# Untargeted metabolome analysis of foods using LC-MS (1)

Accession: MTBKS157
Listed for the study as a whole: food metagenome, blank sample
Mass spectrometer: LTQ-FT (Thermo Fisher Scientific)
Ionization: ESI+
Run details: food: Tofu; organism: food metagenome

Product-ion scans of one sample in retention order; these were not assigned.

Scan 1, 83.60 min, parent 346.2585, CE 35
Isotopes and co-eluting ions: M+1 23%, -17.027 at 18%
332.069 116
329.144 436
328.305 999
315.125 146
311.203 211
297.003 142
293.227 323
279.334 364
275.346 282
274.289 207
253.156 254
251.107 144
217.121 123
196.996 157
183.170 192
179.144 122
175.137 131
154.909 145

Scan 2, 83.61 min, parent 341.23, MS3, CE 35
325.082 160
323.357 999
299.943 88
299.204 100
257.439 119
251.375 700
247.421 154
244.973 178
233.227 406
229.320 86
187.167 131
175.078 112
173.070 187
158.670 97
151.281 102
135.292 125
133.031 85
111.340 148

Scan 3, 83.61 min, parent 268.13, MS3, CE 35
252.097 106
212.124 999

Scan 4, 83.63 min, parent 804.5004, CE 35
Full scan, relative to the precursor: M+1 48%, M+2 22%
787.378 405
786.429 310
769.638 370
768.889 195
768.180 113
751.306 140
705.353 129
687.543 999
686.419 866
669.532 774
668.406 543
651.455 139
628.510 190
627.700 135
587.440 765
586.459 711
546.478 282
545.444 116

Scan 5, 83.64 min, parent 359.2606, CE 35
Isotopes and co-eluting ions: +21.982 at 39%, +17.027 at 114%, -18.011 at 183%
342.218 45
341.237 999
323.302 74
265.193 107
251.248 192
247.098 46

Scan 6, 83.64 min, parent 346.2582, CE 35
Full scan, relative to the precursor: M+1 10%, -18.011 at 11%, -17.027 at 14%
328.969 999
328.003 868
311.117 491
310.280 334
293.173 367
279.143 196
275.294 302
254.930 148
253.221 232
251.218 365
243.301 157
235.220 370
211.194 149
193.229 102
183.140 115
173.190 164
164.932 120
154.897 263

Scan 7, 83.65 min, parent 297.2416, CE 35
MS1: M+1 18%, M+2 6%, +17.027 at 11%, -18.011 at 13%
279.150 999
239.084 69
237.064 48
196.947 68
183.027 30

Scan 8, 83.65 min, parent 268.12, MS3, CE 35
252.153 56
212.068 999

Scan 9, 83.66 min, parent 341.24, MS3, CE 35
332.101 158
323.122 999
299.124 246
257.282 168
250.983 123
233.291 390
231.223 196
151.194 115

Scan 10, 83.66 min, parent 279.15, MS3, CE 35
261.166 999
243.281 289
237.226 137
233.156 60
221.152 273
203.142 131
190.831 32
183.197 73
181.311 39
175.130 52
168.982 144
133.018 47
118.861 32
111.118 55
108.978 59
97.084 61

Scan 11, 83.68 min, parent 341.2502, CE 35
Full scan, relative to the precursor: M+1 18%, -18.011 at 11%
323.236 999
305.181 53
247.276 64
217.215 30
135.084 32

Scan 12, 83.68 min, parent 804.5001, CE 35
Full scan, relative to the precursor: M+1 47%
788.659 242
787.859 651
787.055 519
769.556 277
768.424 269
751.644 220
733.547 223
687.509 999
686.403 831
669.537 934
668.532 763
663.688 170
651.416 235
646.616 297
633.815 169
628.587 159
587.553 846
586.125 721

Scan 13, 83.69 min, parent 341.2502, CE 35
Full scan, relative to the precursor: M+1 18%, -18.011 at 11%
325.324 999
307.216 41
301.006 32

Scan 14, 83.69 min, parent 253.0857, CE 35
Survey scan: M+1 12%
211.118 204
198.228 194
196.929 392
174.988 109
170.079 119
151.943 331
151.021 999
128.883 388
111.037 240

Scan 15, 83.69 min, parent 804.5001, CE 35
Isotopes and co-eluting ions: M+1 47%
788.598 959
787.935 529
770.399 999
769.210 160
752.377 180
688.557 527
687.451 358
670.487 982
669.561 593
668.243 128
652.398 168
648.044 314
630.116 386
611.297 168
588.362 372
587.454 451
528.543 246
462.214 160

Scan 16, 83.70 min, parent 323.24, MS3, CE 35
307.215 56
305.288 999
287.201 172
263.151 60
253.191 56
247.283 468
245.296 313
239.172 66
198.999 59
197.084 228
183.113 321
177.097 97
175.139 89
170.993 56
169.069 155
155.080 57
149.081 79
129.008 104

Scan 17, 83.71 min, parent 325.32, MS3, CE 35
307.336 999
289.184 51
283.315 43
249.528 43
247.369 166
213.145 45
183.093 68
181.073 39
171.105 48
169.048 72
156.959 38
145.049 35
131.014 61

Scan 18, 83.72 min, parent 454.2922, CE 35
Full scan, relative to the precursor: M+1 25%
436.259 61
313.323 999

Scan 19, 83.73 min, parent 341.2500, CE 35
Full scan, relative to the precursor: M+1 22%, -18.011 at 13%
323.275 999
247.305 50

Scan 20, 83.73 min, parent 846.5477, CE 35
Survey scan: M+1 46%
831.424 147
830.485 882
829.619 708
812.531 404
811.662 151
794.772 176
788.287 56
770.299 168
736.215 69
730.438 190
729.421 999
728.570 146
708.621 156
690.706 227
689.344 431
549.133 71
307.091 69
270.856 128

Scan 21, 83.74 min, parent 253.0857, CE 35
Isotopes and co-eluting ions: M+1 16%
235.088 999
233.747 139
232.187 88
226.036 91
217.064 400
207.206 242
197.867 127
197.014 50
195.207 85
182.868 103
167.002 50
156.840 106
150.890 687
141.033 357
105.877 76

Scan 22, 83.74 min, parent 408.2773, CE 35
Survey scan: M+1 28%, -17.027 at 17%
391.231 437
390.336 999
372.357 127
371.318 190
367.296 130
359.210 389
341.320 701
336.137 205
327.276 96
323.186 410
284.208 88
257.223 93
246.980 142
217.237 259
195.182 83
169.069 81
164.955 260
163.073 167

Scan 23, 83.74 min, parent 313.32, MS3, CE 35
257.252 999
239.086 349
221.298 133
137.196 97
125.044 202
123.062 313
109.017 96
95.361 65
94.667 100

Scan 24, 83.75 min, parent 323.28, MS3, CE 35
305.174 999
295.389 59
287.282 109
281.205 79
247.182 347
245.264 256
239.106 101
210.939 87
197.069 207
195.280 79
185.019 82
183.101 273
171.195 95
169.099 179
167.281 60
149.092 64
121.073 105
107.111 59

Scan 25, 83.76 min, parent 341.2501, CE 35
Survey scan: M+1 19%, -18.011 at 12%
323.262 999
305.277 43
247.290 51
217.220 34

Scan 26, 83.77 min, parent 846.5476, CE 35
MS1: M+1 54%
828.492 999
827.817 179
811.128 34
810.439 919
792.484 87
783.894 41
728.437 873
688.552 396

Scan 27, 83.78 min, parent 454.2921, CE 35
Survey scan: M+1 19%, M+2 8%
436.241 130
313.295 999

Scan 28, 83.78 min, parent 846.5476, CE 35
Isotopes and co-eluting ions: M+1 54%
831.436 166
830.551 999
829.575 626
812.511 413
811.312 304
793.761 45
776.235 71
743.776 54
730.559 419
729.551 897
728.467 66
690.440 173
689.431 418
688.107 32
554.451 109
504.978 52
403.106 48
353.143 72

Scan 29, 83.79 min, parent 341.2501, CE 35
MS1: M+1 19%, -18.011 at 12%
325.209 999
307.282 72

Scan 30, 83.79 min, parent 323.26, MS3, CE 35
305.300 999
295.157 207
287.354 187
247.245 495
245.317 427
238.971 118
210.872 85
197.050 414
183.083 429
169.026 284
163.083 120
161.249 92
148.894 173
147.020 143
142.883 86
135.091 84
128.976 125
121.079 151

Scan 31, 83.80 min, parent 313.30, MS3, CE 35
298.378 128
269.476 35
257.265 999
239.111 588
201.089 148
159.090 57
154.835 48
149.111 35
125.151 54
123.204 96
94.919 196

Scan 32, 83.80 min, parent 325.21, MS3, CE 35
307.235 999
297.262 31
249.175 44
247.225 204
243.381 38
211.274 43
194.969 30
184.891 101
181.009 30
171.031 33
156.681 47
130.985 51
109.052 57

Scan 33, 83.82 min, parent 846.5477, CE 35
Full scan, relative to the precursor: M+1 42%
828.684 985
828.002 243
810.489 820
792.658 211
728.481 999
689.420 33
688.444 342
584.864 57

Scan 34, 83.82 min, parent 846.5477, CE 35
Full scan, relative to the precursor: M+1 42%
831.430 320
830.466 999
829.385 295
812.795 243
812.055 273
811.119 235
794.547 101
743.466 126
730.414 993
729.164 482
689.606 370
674.606 93
627.373 100
592.124 166
591.263 230
574.202 226
557.957 102
537.632 81

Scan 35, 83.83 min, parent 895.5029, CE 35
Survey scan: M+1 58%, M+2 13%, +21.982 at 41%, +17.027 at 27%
877.620 636
866.816 335
851.801 306
848.956 362
834.205 828
760.725 818
728.264 500
599.122 922
567.634 225
541.912 999

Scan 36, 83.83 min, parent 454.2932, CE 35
436.194 86
313.281 999

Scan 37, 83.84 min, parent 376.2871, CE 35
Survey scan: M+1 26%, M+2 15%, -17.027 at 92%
359.145 510
358.181 176
345.119 72
341.277 999
339.358 76
337.762 143
335.027 61
327.365 104
317.864 47
314.275 50
307.002 56
295.157 147
245.299 50
239.018 118
213.241 62
186.996 60
152.969 48
141.137 52

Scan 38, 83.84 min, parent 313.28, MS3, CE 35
297.488 58
274.778 31
257.236 999
239.055 431
187.337 31
145.029 80
139.208 72
138.494 39
137.052 84
126.719 36
124.721 51
122.791 205
120.938 91
108.961 111
95.043 309

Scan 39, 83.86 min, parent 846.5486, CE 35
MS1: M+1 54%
828.436 999
810.596 591
792.792 84
728.516 859
688.597 165

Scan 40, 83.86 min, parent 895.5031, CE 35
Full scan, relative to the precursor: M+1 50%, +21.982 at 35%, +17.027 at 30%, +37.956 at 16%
877.431 900
821.023 289
763.180 999
735.866 256
722.613 248
545.635 129
494.361 717
482.676 208
428.139 868

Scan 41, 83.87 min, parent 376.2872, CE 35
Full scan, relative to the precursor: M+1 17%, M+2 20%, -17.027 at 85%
367.261 258
359.203 758
358.349 610
345.403 130
341.300 999
330.213 77
327.234 175
326.320 109
313.916 119
282.262 62
279.204 69
254.941 64
224.211 99
189.994 50
185.039 93
170.910 65
165.049 55
113.024 60

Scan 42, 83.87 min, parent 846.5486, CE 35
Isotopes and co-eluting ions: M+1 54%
829.584 739
828.418 999
811.535 490
810.538 585
793.669 32
792.687 92
729.520 476
728.481 712
689.500 118
688.323 288
679.292 54
432.367 33

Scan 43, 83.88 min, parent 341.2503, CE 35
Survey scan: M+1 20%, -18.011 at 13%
325.197 999
307.337 66

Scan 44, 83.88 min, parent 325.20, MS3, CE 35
307.301 999
249.142 59
247.156 347
227.212 36
185.179 42
183.119 53
171.118 39
167.042 40
161.072 32
148.975 40
132.395 36

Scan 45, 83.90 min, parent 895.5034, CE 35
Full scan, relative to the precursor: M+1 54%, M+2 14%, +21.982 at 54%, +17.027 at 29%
877.844 442
860.679 441
795.713 874
627.695 999
601.133 728
580.295 853
549.579 564
420.245 699

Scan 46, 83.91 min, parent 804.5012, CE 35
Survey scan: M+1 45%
787.740 60
787.071 64
786.366 999
785.107 97
768.397 577
750.534 468
704.356 141
686.439 825
668.492 842
650.309 77
646.434 210
645.465 140
627.631 208
586.357 747
546.392 288
545.520 196
423.344 77
417.169 56

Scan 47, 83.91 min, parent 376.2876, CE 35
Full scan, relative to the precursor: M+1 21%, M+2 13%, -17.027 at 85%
359.013 999
357.851 47
340.779 410
305.217 52
299.148 116
295.177 55
273.810 61
262.302 126
255.116 97
246.924 32
198.849 48
183.191 75
169.130 73
127.032 59

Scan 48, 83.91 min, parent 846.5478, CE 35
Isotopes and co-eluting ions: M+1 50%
829.558 999
828.501 798
811.467 956
810.550 483
792.399 273
743.534 168
729.446 965
728.415 884
689.742 83
688.079 180

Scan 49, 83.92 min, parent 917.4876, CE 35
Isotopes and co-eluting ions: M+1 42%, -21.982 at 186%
858.562 234
857.603 999
798.592 128
797.503 421
657.469 32
461.192 121
443.344 100
329.130 40

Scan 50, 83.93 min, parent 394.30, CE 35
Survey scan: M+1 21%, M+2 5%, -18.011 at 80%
376.288 614
354.341 91
345.231 294
341.345 999
335.163 87
330.672 83
327.231 114
319.313 94
296.245 81
286.282 154
281.289 67
267.987 172
252.987 127
250.261 88
247.121 123
239.227 257
140.923 85
128.952 87

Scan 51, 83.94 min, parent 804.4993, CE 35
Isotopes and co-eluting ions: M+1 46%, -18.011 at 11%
787.369 223
786.311 678
768.569 362
750.592 224
725.156 156
686.508 506
668.991 61
668.374 999
664.156 116
663.467 114
645.496 90
628.463 83
586.339 620
546.305 270
545.297 90
505.109 83
463.514 77
400.940 70

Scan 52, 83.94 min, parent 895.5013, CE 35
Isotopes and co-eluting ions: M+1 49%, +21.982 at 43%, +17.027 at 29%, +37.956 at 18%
878.404 122
860.662 310
824.315 174
795.533 123
735.351 596
729.562 999
724.549 639
642.828 271
565.106 862
379.817 460

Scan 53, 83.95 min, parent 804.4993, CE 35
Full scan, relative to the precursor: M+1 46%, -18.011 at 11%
788.213 999
770.649 431
763.632 59
752.528 434
706.396 104
670.598 321
669.386 148
656.596 223
652.529 140
648.411 341
630.673 202
629.731 197
627.450 69
602.461 94
587.140 59
506.473 133
484.419 69
351.322 62

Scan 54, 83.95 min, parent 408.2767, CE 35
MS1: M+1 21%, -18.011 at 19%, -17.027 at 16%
399.052 167
391.262 351
390.422 999
372.206 149
367.177 132
359.220 122
355.732 76
349.424 98
345.037 78
341.402 758
332.669 127
323.225 397
279.871 106
265.032 80
237.148 74
228.782 75
211.150 104
173.175 78

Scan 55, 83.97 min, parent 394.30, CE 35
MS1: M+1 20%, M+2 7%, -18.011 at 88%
385.369 90
377.281 404
359.121 54
342.939 52
341.311 999
335.127 44
331.962 80
327.241 147
323.365 105
322.238 165
301.223 109
296.952 113
271.076 96
258.814 122
257.230 52
221.027 84
219.225 178

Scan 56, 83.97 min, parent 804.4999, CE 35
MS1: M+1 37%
786.491 999
768.405 347
761.463 59
750.512 78
698.832 98
686.300 560
668.464 939
663.856 82
654.394 101
650.441 233
645.634 294
628.273 244
627.574 336
604.383 65
586.483 584
546.465 88
417.305 143
351.334 68

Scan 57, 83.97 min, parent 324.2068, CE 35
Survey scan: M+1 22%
268.133 999

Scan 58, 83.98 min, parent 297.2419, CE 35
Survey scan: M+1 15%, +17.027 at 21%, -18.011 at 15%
279.208 999
261.085 48
239.153 142
237.199 40
211.063 42
196.949 43
183.038 40

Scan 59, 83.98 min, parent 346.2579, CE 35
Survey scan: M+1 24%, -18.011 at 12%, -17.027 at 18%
329.141 685
327.939 999
314.962 176
311.103 197
310.321 651
296.921 415
293.225 248
279.285 741
275.186 250
269.148 111
250.992 291
232.805 119
213.223 121
211.020 316
196.883 142
171.122 117
141.063 116
112.929 192

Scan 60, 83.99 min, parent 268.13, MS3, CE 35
252.093 33
212.049 999

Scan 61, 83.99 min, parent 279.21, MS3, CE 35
261.240 999
243.639 113
242.834 509
221.284 551
203.267 480
200.977 181
197.115 181
185.156 152
183.067 802
175.357 86
169.141 223
152.988 136
147.207 234
139.116 98
137.125 183
133.082 151
121.215 88
108.934 220

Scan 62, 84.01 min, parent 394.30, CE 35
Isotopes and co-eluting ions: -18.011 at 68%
377.316 457
376.368 460
359.224 233
348.238 266
345.385 392
341.393 999
335.320 158
334.216 161
323.371 593
258.837 154
247.201 134
229.073 130
213.016 159
202.773 100
201.080 98
171.087 118
125.866 115
120.916 146

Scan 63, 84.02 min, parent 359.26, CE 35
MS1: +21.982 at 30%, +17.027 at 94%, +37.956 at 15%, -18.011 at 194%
341.330 999
323.400 63

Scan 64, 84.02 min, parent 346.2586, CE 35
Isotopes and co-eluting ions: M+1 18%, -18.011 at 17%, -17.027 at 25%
329.096 855
328.355 999
315.058 352
311.265 429
297.112 488
279.291 419
264.843 202
263.990 153
257.279 159
250.859 167
239.151 277
237.108 198
222.917 348
197.211 260
195.007 301
161.148 181
141.093 157
137.054 319

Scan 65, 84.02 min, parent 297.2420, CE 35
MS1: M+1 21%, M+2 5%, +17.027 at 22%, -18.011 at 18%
279.245 999
261.314 62
239.244 112
197.098 55

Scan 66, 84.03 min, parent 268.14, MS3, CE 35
252.172 55
212.077 999

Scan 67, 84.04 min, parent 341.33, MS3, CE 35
324.688 141
323.420 999
313.265 51
306.641 70
299.275 111
285.288 87
259.127 210
257.042 93
251.146 580
241.057 80
233.067 406
221.436 52
159.024 93
145.001 203
137.040 48
135.009 217
121.143 95

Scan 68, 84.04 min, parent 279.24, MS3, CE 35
261.205 999
251.092 166
243.229 982
237.181 454
235.389 237
233.283 309
221.156 919
197.158 184
187.387 225
183.022 202
162.976 161
152.987 191
148.918 277
147.134 255
139.037 140
136.867 428
120.996 147
94.828 142

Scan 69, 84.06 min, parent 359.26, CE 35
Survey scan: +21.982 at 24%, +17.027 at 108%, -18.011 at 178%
341.279 999
323.262 87
265.269 82
251.234 232

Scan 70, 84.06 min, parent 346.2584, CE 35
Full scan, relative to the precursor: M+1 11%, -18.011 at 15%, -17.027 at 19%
329.237 478
328.284 999
315.207 235
310.816 465
304.360 106
297.000 153
293.254 148
275.289 366
269.241 238
267.294 109
249.950 125
241.257 131
235.071 183
225.137 182
210.901 111
200.806 111
183.226 160
181.087 106

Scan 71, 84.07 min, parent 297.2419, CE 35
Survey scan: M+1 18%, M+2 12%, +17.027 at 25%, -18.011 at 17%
279.226 999
261.245 38
251.155 31
239.212 95
237.289 38
197.018 48

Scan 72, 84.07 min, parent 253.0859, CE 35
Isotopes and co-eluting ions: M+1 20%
241.297 91
238.129 67
236.041 76
235.215 857
234.189 81
225.245 264
217.125 453
209.967 60
207.206 139
195.239 94
182.819 156
175.095 61
155.136 110
152.039 66
151.042 999
136.000 125
99.070 73
80.979 135

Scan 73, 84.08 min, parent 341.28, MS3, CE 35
323.273 999
321.542 86
313.296 275
298.169 200
271.285 203
257.461 186
251.252 62
247.245 314
233.469 540
206.760 114
186.987 207
173.032 212
165.216 120
158.696 124
133.172 154
120.725 119

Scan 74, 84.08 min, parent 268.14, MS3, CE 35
252.223 69
212.030 999
